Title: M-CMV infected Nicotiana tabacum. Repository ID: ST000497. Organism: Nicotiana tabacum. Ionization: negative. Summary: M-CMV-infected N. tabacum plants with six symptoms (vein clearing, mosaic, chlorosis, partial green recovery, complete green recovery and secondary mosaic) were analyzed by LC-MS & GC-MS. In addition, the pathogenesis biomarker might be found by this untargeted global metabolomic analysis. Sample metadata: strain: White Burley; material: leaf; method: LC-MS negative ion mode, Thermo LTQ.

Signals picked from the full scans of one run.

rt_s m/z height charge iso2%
45 437.2 5.7e3 - -
45 453.2 1.5e4 1 -
46 253.1 2.2e4 - -
46 158.1 7.1e3 - -
49 341.1 1.2e5 1 4
49 404.1 1.7e4 1 5
49 422.8 1.5e4 1 15
49 363.0 8.7e3 1 -
49 387.0 6.6e3 1 -
50 440.7 8.9e3 - -
52 222.7 3.0e4 - -
52 116.1 1.1e4 - -
53 174.1 6.8e3 - -
54 132.3 5.3e3 - -
57 329.1 8.1e3 1 7
64 151.0 2.9e5 1 5
64 208.9 9.9e3 1 29
64 312.6 7.8e3 1 12
64 343.1 5.8e3 1 27
64 196.9 5.2e3 - -
65 268.8 8.6e3 1 -
70 405.1 6.4e3 1 6
70 218.1 1.4e5 1 6
70 246.9 2.0e4 1 -
70 123.2 1.3e4 - -
71 309.1 1.3e4 1 -
71 180.0 7.1e3 - -
73 168.0 2.4e4 1 -
73 187.1 9.9e3 1 -
76 244.0 3.5e4 1 6
76 121.3 9.4e3 - -
77 458.9 5.0e3 1 -
77 297.1 9.3e3 1 5
80 328.9 1.7e4 1 5
80 361.1 5.1e3 1 13
82 137.0 5.1e3 - -
82 243.0 8.6e4 1 4
82 306.0 2.2e4 1 6
82 111.2 7.9e3 - -
83 279.1 1.3e4 - -
83 377.0 7.4e3 1 -
83 281.1 5.3e3 - -
83 133.0 5.9e5 1 -
83 191.0 6.3e3 - -
84 130.2 1.4e4 - -
85 341.1 5.4e3 1 -
85 281.1 5.3e3 1 -
86 218.1 6.1e4 1 2
86 237.0 1.4e4 1 -
87 243.0 7.5e4 1 6
87 346.0 6.1e3 1 -
89 352.9 8.4e3 1 8
94 385.1 2.0e4 1 5
94 138.0 5.4e3 - -
95 282.1 3.6e4 - -
95 206.9 5.9e3 1 -
96 204.0 6.0e3 - -
96 134.1 1.1e5 1 -
96 197.0 2.1e4 1 -
96 293.1 1.1e4 1 10
97 260.9 5.4e3 1 -
99 446.2 7.9e3 1 -
100 293.1 1.5e4 1 -
101 309.0 1.5e4 1 6
103 330.2 1.4e4 1 -
103 355.0 8.9e3 1 -
104 136.1 5.0e3 - -
105 187.1 5.4e3 - -
107 343.2 6.5e3 1 -
107 263.0 6.1e3 1 9
108 251.0 2.0e4 1 -
108 307.1 9.3e3 1 7
112 354.9 2.6e4 1 5
112 311.2 5.8e3 1 -
113 509.2 8.5e3 1 11
115 172.1 1.4e5 1 1
115 342.1 5.7e3 1 13
115 171.2 7.5e4 - -
115 170.1 4.7e4 - -
116 169.1 1.5e4 - -
116 337.1 1.1e4 1 6
117 164.0 6.3e4 - -
121 186.1 2.1e4 - -
129 367.2 1.3e4 1 8
130 208.1 1.0e6 1 2
130 417.2 2.1e5 1 4
130 416.4 4.5e4 - -
130 254.0 1.8e4 - -
130 664.4 1.6e4 1 17
130 439.3 1.4e4 1 7
130 648.4 1.1e4 1 -
130 455.2 6.5e3 1 14
130 663.4 5.0e3 - -
130 207.1 8.7e4 - -
130 415.4 7.6e3 - -
131 203.1 1.9e4 1 -
136 351.1 5.5e3 1 7
137 368.0 9.4e3 1 -
138 215.0 5.3e3 1 -
140 279.1 5.0e3 1 -
